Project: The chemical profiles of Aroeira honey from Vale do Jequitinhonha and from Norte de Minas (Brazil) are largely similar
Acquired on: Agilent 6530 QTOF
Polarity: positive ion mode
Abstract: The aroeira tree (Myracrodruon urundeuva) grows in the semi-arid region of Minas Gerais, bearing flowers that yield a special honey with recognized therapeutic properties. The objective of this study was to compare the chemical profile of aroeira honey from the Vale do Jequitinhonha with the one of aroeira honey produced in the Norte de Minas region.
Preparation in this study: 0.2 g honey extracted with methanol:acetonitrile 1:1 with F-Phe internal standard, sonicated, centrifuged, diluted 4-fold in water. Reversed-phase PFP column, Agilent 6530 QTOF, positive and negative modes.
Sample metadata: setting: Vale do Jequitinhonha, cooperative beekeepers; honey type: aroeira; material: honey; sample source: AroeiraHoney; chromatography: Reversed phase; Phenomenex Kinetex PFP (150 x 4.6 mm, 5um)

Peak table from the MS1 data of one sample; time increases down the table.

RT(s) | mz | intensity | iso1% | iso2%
126 | 104.942 | 2.0e3 | - | -
126 | 110.960 | 1.8e3 | - | -
126 | 206.881 | 1.4e3 | - | -
126 | 113.060 | 1.4e3 | - | -
126 | 141.956 | 1.3e3 | - | -
126 | 126.968 | 1.3e3 | - | -
126 | 236.932 | 1.3e3 | - | -
126 | 230.890 | 1.2e3 | - | -
126 | 168.896 | 1.2e3 | - | -
126 | 179.904 | 1.2e3 | - | -
126 | 129.023 | 1.1e3 | - | -
126 | 243.940 | 1.0e3 | - | -
126 | 190.930 | 9.7e2 | - | -
126 | 194.926 | 9.1e2 | - | -
126 | 164.971 | 9.0e2 | - | -
126 | 143.001 | 8.8e2 | - | -
126 | 124.040 | 8.8e2 | - | -
127 | 112.972 | 3.4e3 | - | -
127 | 113.964 | 2.4e3 | - | -
127 | 172.873 | 2.2e3 | - | -
127 | 112.956 | 2.0e3 | - | -
127 | 180.901 | 1.6e3 | - | -
127 | 249.045 | 1.5e3 | - | -
127 | 121.954 | 1.4e3 | - | -
127 | 179.073 | 1.2e3 | - | -
127 | 142.905 | 9.3e2 | - | -
127 | 181.901 | 2.3e3 | - | -
127 | 110.975 | 1.4e3 | - | -
127 | 154.907 | 1.4e3 | - | -
127 | 218.931 | 1.1e3 | - | -
127 | 129.004 | 1.1e3 | - | -
127 | 103.944 | 1.0e3 | - | -
127 | 441.300 | 9.4e2 | - | -
128 | 166.899 | 1.1e3 | - | -
128 | 193.932 | 1.1e3 | - | -
128 | 250.085 | 1.0e3 | - | -
129 | 116.931 | 1.4e3 | - | -
129 | 129.056 | 9.9e2 | - | -
129 | 180.973 | 9.7e2 | - | -
129 | 110.978 | 9.3e2 | - | -
129 | 133.927 | 2.0e3 | - | -
129 | 419.314 | 1.4e3 | - | -
129 | 127.039 | 1.2e3 | - | -
129 | 102.012 | 8.8e2 | - | -
130 | 381.144 | 3.3e3 | 35 | -
130 | 122.053 | 1.5e3 | - | -
130 | 137.964 | 1.2e3 | - | -
130 | 441.802 | 1.1e3 | - | -
130 | 207.032 | 1.1e3 | - | -
131 | 203.053 | 2.1e3 | - | -
131 | 140.955 | 2.0e3 | - | -
131 | 371.314 | 1.1e3 | - | -
131 | 341.268 | 9.0e2 | - | -
131 | 140.958 | 2.2e3 | - | -
131 | 122.968 | 1.6e3 | - | -
131 | 118.086 | 1.6e3 | - | -
131 | 152.980 | 1.3e3 | - | -
131 | 325.271 | 8.6e2 | - | -
132 | 238.120 | 2.3e3 | - | -
132 | 256.129 | 1.5e3 | - | -
132 | 353.305 | 1.0e3 | - | -
133 | 309.165 | 1.2e3 | - | -
133 | 961.967 | 1.8e3 | - | -
133 | 399.187 | 1.7e3 | - | -
134 | 409.272 | 3.3e3 | - | -
134 | 122.097 | 1.8e3 | - | -
134 | 565.352 | 9.5e2 | 57 | -
134 | 336.844 | 2.5e3 | - | -
134 | 457.271 | 2.5e3 | 31 | -
134 | 196.877 | 1.2e3 | - | -
134 | 190.913 | 1.1e3 | - | -
134 | 254.816 | 1.0e3 | - | -
134 | 500.755 | 9.2e2 | - | -
135 | 280.819 | 2.7e3 | - | -
135 | 124.923 | 2.4e3 | - | -
135 | 292.847 | 2.3e3 | - | -
135 | 266.843 | 1.9e3 | - | -
135 | 432.768 | 1.6e3 | - | -
135 | 116.891 | 1.3e3 | - | -
135 | 442.796 | 1.2e3 | - | -
135 | 214.849 | 8.7e2 | - | -
136 | 212.851 | 3.0e3 | - | -
136 | 960.969 | 3.5e3 | - | -
136 | 231.989 | 2.4e3 | - | -
136 | 431.242 | 1.7e3 | - | -
136 | 216.015 | 1.1e3 | - | -
136 | 331.131 | 1.0e3 | - | -
136 | 410.278 | 9.5e2 | - | -
137 | 202.070 | 2.6e3 | - | -
137 | 180.087 | 1.1e3 | - | -
137 | 471.219 | 8.7e2 | - | -
138 | 168.077 | 2.6e3 | - | -
138 | 175.120 | 1.8e3 | - | -
138 | 374.164 | 1.5e3 | - | -
138 | 542.152 | 1.1e3 | - | -
138 | 254.114 | 2.1e3 | - | -
138 | 236.109 | 1.9e3 | - | -
138 | 264.101 | 1.8e3 | - | -
138 | 158.084 | 1.5e3 | - | -
138 | 127.073 | 9.0e2 | - | -
138 | 128.071 | 8.7e2 | - | -
139 | 312.129 | 2.5e3 | - | -
139 | 386.166 | 2.2e3 | - | -
139 | 241.944 | 1.8e3 | - | -
139 | 266.123 | 1.6e3 | - | -
139 | 349.161 | 1.6e3 | - | -
139 | 368.156 | 1.5e3 | - | -
139 | 166.960 | 1.3e3 | - | -
139 | 315.060 | 1.0e3 | - | -
139 | 154.097 | 1.0e3 | - | -
139 | 202.099 | 9.2e2 | - | -
139 | 175.920 | 9.0e2 | - | -
139 | 413.267 | 3.4e3 | - | -
139 | 224.113 | 3.3e3 | - | -
139 | 272.122 | 2.7e3 | - | -
139 | 368.153 | 1.7e3 | - | -
139 | 273.112 | 1.7e3 | - | -
139 | 218.103 | 1.5e3 | - | -
139 | 189.159 | 1.4e3 | - | -
139 | 152.980 | 1.3e3 | - | -
139 | 276.109 | 1.2e3 | - | -
139 | 130.088 | 1.0e3 | - | -
139 | 243.941 | 9.2e2 | - | -
139 | 100.959 | 9.2e2 | - | -
140 | 290.124 | 1.8e3 | - | -
140 | 278.122 | 1.7e3 | - | -
140 | 146.081 | 1.3e3 | - | -
140 | 148.097 | 3.0e3 | - | -
140 | 140.958 | 2.1e3 | - | -
140 | 124.086 | 1.9e3 | - | -
140 | 110.010 | 1.8e3 | - | -
140 | 152.903 | 1.7e3 | - | -
140 | 391.285 | 1.6e3 | 31 | -
140 | 122.060 | 1.2e3 | - | -
140 | 157.079 | 1.0e3 | - | -
140 | 168.950 | 9.3e2 | - | -
141 | 116.932 | 1.2e3 | - | -
141 | 366.138 | 1.1e3 | - | -
141 | 137.964 | 1.0e3 | - | -
141 | 131.930 | 2.7e3 | - | -
141 | 120.953 | 2.4e3 | - | -
141 | 138.964 | 2.3e3 | - | -
141 | 390.187 | 1.7e3 | - | -
141 | 113.964 | 1.5e3 | - | -
141 | 122.968 | 1.2e3 | - | -
142 | 118.087 | 3.5e3 | - | -
142 | 122.097 | 3.3e3 | - | -
142 | 125.035 | 1.7e3 | - | -
142 | 109.944 | 1.3e3 | - | -
142 | 207.031 | 1.2e3 | - | -
142 | 125.928 | 1.1e3 | - | -
142 | 106.974 | 1.1e3 | - | -
142 | 271.262 | 9.6e2 | - | -
142 | 144.981 | 2.1e3 | - | -
142 | 404.097 | 1.6e3 | - | -
142 | 388.120 | 1.3e3 | - | -
143 | 111.055 | 2.9e3 | - | -
143 | 229.118 | 2.7e3 | - | -
143 | 316.995 | 2.4e3 | - | -
143 | 202.071 | 2.3e3 | - | -
143 | 244.941 | 1.6e3 | - | -
143 | 239.017 | 1.3e3 | - | -
143 | 180.974 | 1.3e3 | - | -
143 | 414.270 | 1.2e3 | - | -
143 | 236.106 | 1.2e3 | - | -
143 | 189.135 | 9.8e2 | - | -
143 | 314.136 | 9.5e2 | - | -
143 | 129.011 | 9.5e2 | - | -
143 | 488.195 | 9.1e2 | - | -
143 | 272.964 | 3.1e3 | - | -
143 | 437.055 | 3.0e3 | - | -
143 | 185.027 | 2.2e3 | - | -
143 | 199.020 | 1.7e3 | - | -
143 | 427.192 | 1.6e3 | - | -
143 | 161.061 | 1.5e3 | - | -
143 | 458.189 | 1.4e3 | - | -
143 | 412.180 | 1.1e3 | - | -
143 | 419.080 | 9.9e2 | - | -
144 | 126.948 | 3.2e3 | - | -
144 | 274.092 | 2.3e3 | - | -
144 | 332.969 | 2.1e3 | - | -
144 | 428.212 | 2.0e3 | - | -
144 | 202.108 | 1.9e3 | - | -
144 | 112.041 | 1.8e3 | - | -
144 | 169.057 | 1.8e3 | - | -
144 | 442.192 | 1.2e3 | - | -
144 | 398.163 | 1.1e3 | - | -
144 | 290.082 | 3.4e3 | - | -
144 | 405.052 | 3.1e3 | - | -
144 | 220.114 | 3.0e3 | - | -
144 | 259.041 | 2.8e3 | - | -
144 | 144.021 | 2.7e3 | - | -
144 | 205.030 | 2.3e3 | - | -
144 | 252.140 | 2.2e3 | - | -
144 | 414.160 | 2.2e3 | - | -
144 | 260.111 | 2.1e3 | - | -
144 | 174.077 | 2.0e3 | - | -
144 | 198.969 | 2.0e3 | - | -
144 | 234.140 | 1.9e3 | - | -
144 | 140.022 | 1.9e3 | - | -
